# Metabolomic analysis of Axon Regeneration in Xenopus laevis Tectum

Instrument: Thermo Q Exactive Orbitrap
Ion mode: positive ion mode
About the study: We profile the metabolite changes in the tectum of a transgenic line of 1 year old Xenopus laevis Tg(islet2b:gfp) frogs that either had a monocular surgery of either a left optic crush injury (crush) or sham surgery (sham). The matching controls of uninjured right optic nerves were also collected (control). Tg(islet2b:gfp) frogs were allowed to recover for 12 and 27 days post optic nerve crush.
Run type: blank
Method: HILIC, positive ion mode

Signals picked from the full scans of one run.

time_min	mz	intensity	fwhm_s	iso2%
1.17	331.207	2.5e5	4	-
1.17	348.324	2.5e5	4	-
1.17	368.423	2.4e5	4	-
1.17	520.330	2.4e5	4	-
1.17	296.293	2.4e5	4	-
1.17	242.283	2.4e5	4	-
1.17	147.120	2.3e5	4	-
1.17	119.118	2.3e5	4	-
1.17	312.288	2.3e5	4	-
1.17	553.311	2.3e5	4	-
1.17	153.138	2.3e5	4	-
1.17	437.233	2.3e5	4	-
1.17	321.129	2.3e5	4	-
1.17	478.291	2.2e5	4	30
1.17	631.298	2.2e5	4	34
1.17	499.394	2.2e5	4	-
1.17	195.122	2.2e5	4	-
1.17	587.272	2.1e5	4	41
1.17	308.242	2.1e5	4	-
1.17	100.112	2.1e5	4	-
1.17	497.233	2.1e5	4	-
1.17	453.207	2.1e5	4	-
1.17	313.197	2.0e5	4	-
1.17	212.148	2.0e5	4	-
1.17	285.289	2.0e5	4	-
1.17	527.272	1.9e5	4	19
1.17	271.273	1.9e5	4	-
1.17	240.179	1.9e5	4	-
1.17	215.124	1.9e5	4	-
1.17	372.257	1.8e5	4	-
1.17	132.003	1.8e5	4	-
1.17	285.327	1.8e5	4	-
1.17	641.363	1.8e5	4	-
1.17	182.190	1.8e5	4	-
1.17	537.337	1.8e5	4	-
1.17	708.486	1.8e5	4	-
1.17	251.184	1.8e5	4	-
1.17	91.054	1.7e5	4	-
1.17	436.397	1.7e5	4	-
1.17	494.439	1.7e5	4	-
1.17	127.123	1.7e5	4	-
1.17	168.157	1.6e5	4	-
1.17	509.285	1.6e5	4	-
1.17	742.446	1.6e5	4	22
1.17	481.260	1.6e5	4	-
1.17	449.285	1.5e5	4	-
1.17	543.246	1.5e5	4	40
1.17	270.314	1.5e5	4	-
1.17	258.278	1.5e5	4	-
1.17	441.353	1.5e5	4	-
1.17	564.356	1.5e5	4	-
1.17	233.077	1.5e5	4	-
1.17	277.104	1.5e5	4	-
1.17	685.389	1.4e5	4	-
1.17	195.148	1.4e5	4	-
1.17	675.324	1.4e5	4	37
1.17	268.210	1.4e5	4	-
1.17	581.363	1.4e5	4	-
1.17	239.148	1.4e5	4	-
1.17	374.340	1.4e5	4	-
1.17	69.045	1.4e5	5	-
1.17	719.350	1.3e5	5	-
1.17	299.304	1.3e5	4	-
1.17	129.138	1.3e5	4	-
1.17	483.246	1.3e5	4	39
1.17	371.090	1.3e5	4	-
1.17	472.361	1.3e5	4	-
1.17	368.350	1.3e5	5	-
1.17	552.481	1.3e5	4	-
1.17	571.298	1.3e5	4	24
1.17	312.361	1.3e5	4	-
1.17	302.283	1.2e5	4	-
1.17	506.322	1.2e5	4	-
1.17	81.045	1.2e5	5	-
1.17	114.127	1.2e5	4	-
1.17	464.429	1.2e5	4	-
1.17	146.980	1.2e5	4	-
1.17	188.164	1.2e5	4	-
1.17	615.324	1.2e5	4	-
1.17	557.436	1.2e5	5	-
1.17	298.345	1.2e5	4	-
1.17	414.334	1.2e5	5	-
1.17	330.314	1.2e5	4	-
1.17	122.096	1.2e5	4	-
1.17	150.127	1.1e5	4	-
1.17	340.319	1.1e5	4	-
1.17	296.242	1.1e5	4	-
1.17	250.200	1.1e5	4	-
1.17	336.273	1.1e5	4	-
1.17	516.387	1.1e5	4	-
1.17	174.148	1.0e5	5	-
1.17	71.082	1.0e5	4	-
1.17	228.231	1.0e5	4	-
1.17	169.159	9.9e4	5	-
1.17	95.060	9.8e4	6	-
1.17	172.169	9.7e4	4	-
1.17	434.265	9.4e4	4	-
1.17	400.304	9.4e4	4	-
1.17	416.283	9.3e4	4	-
1.17	254.283	9.1e4	4	-
1.17	786.473	9.0e4	4	-
1.17	148.096	9.0e4	4	-
1.17	193.180	8.9e4	4	-
1.17	752.512	8.8e4	4	-
1.17	120.080	8.8e4	5	-
1.17	541.259	8.5e4	4	-
1.17	173.078	8.4e4	4	-
1.17	202.179	8.4e4	4	-
1.17	121.974	8.3e4	5	-
1.17	387.085	8.2e4	4	-
1.17	186.184	8.2e4	6	-
1.17	659.350	8.2e4	4	-
1.17	146.018	8.2e4	4	-
1.17	525.286	8.2e4	4	-
1.17	378.356	8.0e4	5	-
1.17	136.111	8.0e4	5	-
1.17	108.081	7.9e4	4	-
1.17	428.335	7.9e4	4	-
1.17	272.293	7.7e4	4	-
1.17	255.155	7.7e4	4	-
1.17	158.153	7.7e4	4	-
1.17	625.389	7.4e4	5	-
1.17	222.169	7.4e4	4	-
1.17	729.415	7.4e4	5	-
1.17	155.154	7.2e4	4	-
1.17	134.096	7.0e4	4	-
1.17	763.376	7.0e4	4	-
1.17	97.076	6.9e4	5	-
1.17	550.348	6.8e4	4	-
1.17	439.220	6.8e4	4	-
1.17	499.220	6.8e4	4	-
1.17	465.259	6.8e4	6	-
1.17	123.079	6.7e4	5	-
1.17	347.129	6.7e4	6	-
1.17	462.296	6.7e4	4	-
1.17	276.267	6.6e4	4	-
1.17	156.041	6.6e4	4	-
1.17	608.382	6.6e4	4	-
1.17	165.138	6.5e4	6	-
1.17	405.259	6.5e4	4	-
1.17	522.470	6.4e4	4	-
1.17	326.252	6.4e4	5	-
1.17	703.376	6.3e4	4	-
1.17	438.377	6.2e4	4	-
1.17	280.190	6.1e4	4	-
1.17	585.285	6.0e4	7	-
1.17	425.285	6.0e4	4	-
1.17	280.299	6.0e4	4	-
1.17	91.053	6.0e4	6	-
1.17	289.140	6.0e4	7	-
1.17	155.117	6.0e4	4	-
1.17	470.360	5.9e4	8	-
1.17	334.285	5.8e4	4	-
1.17	169.169	5.8e4	5	-
1.17	405.051	5.8e4	4	-
1.17	669.415	5.8e4	4	-
1.17	117.102	5.8e4	5	-
1.17	106.065	5.8e4	5	-
1.17	214.215	5.7e4	7	-
1.17	144.138	5.7e4	7	-
1.17	115.123	5.5e4	4	-
1.17	114.066	5.5e4	5	-
1.17	389.249	5.5e4	4	-
1.17	252.143	5.4e4	6	-
1.17	200.236	5.4e4	4	-
1.17	159.112	5.4e4	7	-
1.17	226.950	5.4e4	5	-
1.17	394.351	5.3e4	7	-
1.17	205.190	5.3e4	6	-
1.17	560.413	5.3e4	4	-
1.17	460.309	5.3e4	4	-
1.17	277.076	5.3e4	8	-
1.17	200.200	5.2e4	4	-
1.17	580.512	5.2e4	4	-
1.17	242.247	5.1e4	5	-
1.17	370.366	5.1e4	8	-
1.17	206.101	5.1e4	6	-
1.17	376.355	5.1e4	5	-
1.17	340.392	5.0e4	4	-
1.17	303.140	5.0e4	6	-
1.17	283.174	5.0e4	5	-
1.17	291.215	5.0e4	4	-
1.17	383.311	4.9e4	6	-
1.17	209.200	4.9e4	5	-
1.17	443.332	4.8e4	6	-
1.17	286.309	4.8e4	5	-
1.17	482.403	4.8e4	5	-
1.17	140.068	4.8e4	5	-
1.17	526.429	4.8e4	5	-
1.17	830.499	4.8e4	5	-
1.17	130.122	4.7e4	5	-
1.17	230.247	4.7e4	6	-
1.17	615.477	4.7e4	8	-
1.17	347.166	4.6e4	5	-
1.17	116.143	4.6e4	5	-
1.17	212.200	4.6e4	5	-
1.17	172.132	4.6e4	6	-
1.17	638.400	4.6e4	7	-
1.17	158.117	4.6e4	3	-
1.17	176.143	4.6e4	5	-
1.17	570.455	4.6e4	5	-
1.17	210.133	4.6e4	5	-
1.17	148.133	4.5e4	4	-
1.17	328.319	4.5e4	5	-
1.17	495.088	4.5e4	6	-
1.17	143.117	4.4e4	7	-
1.17	342.210	4.4e4	6	-
1.17	196.143	4.4e4	9	-
1.17	356.314	4.2e4	5	-
1.17	169.133	4.2e4	8	-
1.20	90.977	6.9e4	4	-
1.20	104.992	4.8e4	4	-
1.28	104.109	6.0e4	7	-
1.31	132.101	4.5e5	4	-
1.31	118.122	4.0e5	6	-
1.31	228.267	3.6e5	6	-
1.31	155.144	3.2e5	6	-
1.31	261.129	2.9e5	6	-
1.31	273.166	2.8e5	6	-
1.31	346.308	2.7e5	7	-
1.31	284.337	2.7e5	4	-
1.31	203.174	2.7e5	7	-
1.31	144.981	2.4e5	6	-
1.31	116.107	2.2e5	6	-
1.31	160.132	2.2e5	4	-
1.31	277.113	2.0e5	6	-
1.31	242.283	2.0e5	6	-
1.31	342.335	1.8e5	4	-
1.31	147.120	1.8e5	6	-
1.31	153.138	1.5e5	6	-
1.31	365.155	1.5e5	4	-
1.31	270.278	1.4e5	6	9
1.31	296.293	1.4e5	6	-
1.31	409.181	1.3e5	4	-
1.31	239.148	1.2e5	6	-
1.31	553.310	1.2e5	4	-
1.31	597.336	1.2e5	4	-
1.31	321.129	1.1e5	6	-
1.31	631.297	1.1e5	4	33
1.31	312.288	1.1e5	6	-
1.31	587.271	1.0e5	6	34
1.31	127.123	1.0e5	7	-
1.31	641.362	1.0e5	4	-
1.31	453.207	9.6e4	4	-
1.31	188.163	9.4e4	4	-
1.31	129.138	9.3e4	6	-
1.31	146.980	9.1e4	6	-
1.31	193.180	8.7e4	4	-
1.31	91.054	8.6e4	6	-
1.31	283.174	8.5e4	5	-
1.31	277.103	8.2e4	6	-
1.31	150.127	8.1e4	6	-
1.31	368.350	8.1e4	4	-
1.31	675.323	7.9e4	6	32
1.31	174.148	7.8e4	4	-
1.31	104.992	7.6e4	4	-
1.31	122.096	7.3e4	6	-
1.31	121.974	7.3e4	4	-
1.31	291.215	7.2e4	4	-
1.31	509.285	7.0e4	6	-
1.31	254.283	6.9e4	4	-
1.31	172.169	6.8e4	6	-
1.31	497.233	6.7e4	4	-
1.31	158.153	6.7e4	6	-
1.31	340.319	6.7e4	6	-
1.31	685.388	6.7e4	4	-
1.31	330.314	6.6e4	6	-
1.31	543.245	6.4e4	6	-
1.31	228.231	6.3e4	6	-
1.31	302.283	6.2e4	6	-
1.31	172.979	6.2e4	6	-
1.31	136.111	6.1e4	6	-
1.31	202.179	6.0e4	6	-
1.31	155.153	5.6e4	7	-
1.31	719.349	5.6e4	4	-
1.31	186.184	5.4e4	4	-
1.31	414.334	4.9e4	6	-
1.31	327.380	4.9e4	6	-
1.31	120.080	4.5e4	6	-
1.31	370.366	4.3e4	4	-
1.31	169.169	4.3e4	6	-
1.31	272.293	4.3e4	7	-
1.35	86.097	4.5e5	7	-
1.35	324.149	2.6e5	3	-
1.35	308.242	9.3e4	7	-
1.35	336.272	4.8e4	5	-
1.36	125.107	4.6e5	7	-
1.36	217.104	3.4e5	7	-
1.36	141.138	2.6e5	7	-
1.36	321.220	2.5e5	7	-
1.36	118.086	2.2e5	7	-
1.36	130.159	1.8e5	7	-
1.36	284.206	1.6e5	6	-
1.36	240.179	1.5e5	6	-
1.36	284.338	1.4e5	7	-
1.36	284.322	1.3e5	8	-
1.36	208.117	1.3e5	4	-
1.36	337.145	1.2e5	6	-
1.36	328.231	1.1e5	10	-
1.36	195.122	1.1e5	7	-
1.36	119.118	1.1e5	6	-
1.36	251.184	1.0e5	6	-
1.36	212.148	1.0e5	6	-
1.36	314.304	1.0e5	7	-
1.36	284.323	9.8e4	7	-
1.36	132.003	9.7e4	4	-
1.36	313.319	9.2e4	7	-
1.36	195.148	8.7e4	7	-
1.36	215.124	8.6e4	7	-
1.36	90.977	7.7e4	7	-
1.36	320.293	6.8e4	7	-
1.36	173.078	6.4e4	4	-
1.36	284.341	6.2e4	7	-
1.36	296.242	5.9e4	5	-
1.36	271.273	5.9e4	7	-
1.36	472.361	5.7e4	7	-
1.36	233.077	5.7e4	7	-
1.36	146.018	5.6e4	7	-
1.36	250.200	4.7e4	6	-
1.41	493.311	1.0e5	5	-
1.41	372.258	7.7e4	5	-
1.41	537.337	7.5e4	5	-
1.41	581.364	7.2e4	5	-
1.41	416.284	6.8e4	2	-
1.41	516.387	5.5e4	4	-
1.41	560.413	5.4e4	3	-
1.41	474.290	4.5e4	5	-
1.43	88.112	4.5e5	3	-
1.43	87.100	1.7e5	3	-
1.43	81.045	1.1e5	3	-
1.43	69.045	1.0e5	3	-
1.43	103.095	8.6e4	3	-
1.43	95.061	8.4e4	3	-
1.45	87.092	4.3e4	5	-
1.53	144.982	2.2e5	5	-
1.53	90.977	1.8e5	4	-
1.53	104.992	1.3e5	4	-
1.53	233.078	9.0e4	5	-
1.53	173.078	7.6e4	4	-
1.53	172.979	6.7e4	5	-
1.53	172.169	6.1e4	5	-
1.55	610.369	4.5e5	6	-
1.55	160.133	1.6e5	5	-
1.55	577.411	1.5e5	6	-
1.55	234.203	1.3e5	15	-
1.55	169.159	8.5e4	5	-
1.55	121.974	7.8e4	5	-
1.55	229.271	5.1e4	6	-
1.55	657.395	4.4e4	5	-
1.57	87.092	4.6e5	5	-
1.57	95.061	4.0e5	5	-
1.57	69.045	3.4e5	5	-
1.57	103.095	3.4e5	5	-
1.57	587.272	2.5e5	5	-
1.57	81.045	2.4e5	5	-
1.57	553.311	2.3e5	6	-
1.57	597.337	2.2e5	6	-
1.57	631.298	2.1e5	6	-
1.57	270.278	2.0e5	6	-
1.57	106.046	2.0e5	6	-
1.57	675.324	1.7e5	5	-
1.57	285.327	1.7e5	6	-
1.57	123.079	1.6e5	6	-
1.57	543.246	1.5e5	6	-
1.57	115.123	1.4e5	5	-
1.57	453.207	1.4e5	6	-
1.57	449.285	1.3e5	6	-
1.57	509.285	1.2e5	6	-
1.57	101.107	1.2e5	5	-
1.57	94.065	1.1e5	5	-
1.57	325.153	1.1e5	6	-
1.57	146.018	1.1e5	6	-
1.57	625.390	1.0e5	5	-
1.57	106.065	1.0e5	6	-
1.57	108.081	9.9e4	6	-
1.57	368.351	9.0e4	6	-
1.57	752.512	8.4e4	6	-
1.57	105.104	8.3e4	5	-
1.57	414.335	8.2e4	6	-
1.57	763.376	8.0e4	6	-
1.57	389.249	7.7e4	5	-
1.57	642.366	7.6e4	6	-
1.57	356.314	6.8e4	8	-
1.57	327.380	6.8e4	6	-
1.57	120.081	6.6e4	6	-
1.57	258.305	6.6e4	6	-
1.57	703.377	6.5e4	5	-
1.57	494.315	6.5e4	6	-
1.57	545.243	6.4e4	5	-
1.57	633.295	6.3e4	6	-
1.57	254.283	6.2e4	6	-
1.57	240.966	6.0e4	14	-
1.57	564.356	5.9e4	6	-
1.57	479.294	5.9e4	5	-
1.57	388.392	5.8e4	5	-
1.57	529.269	5.4e4	5	-
1.57	613.369	5.0e4	6	-
1.57	556.439	4.7e4	6	-
1.57	830.499	4.6e4	6	-
1.57	265.084	4.3e4	6	-
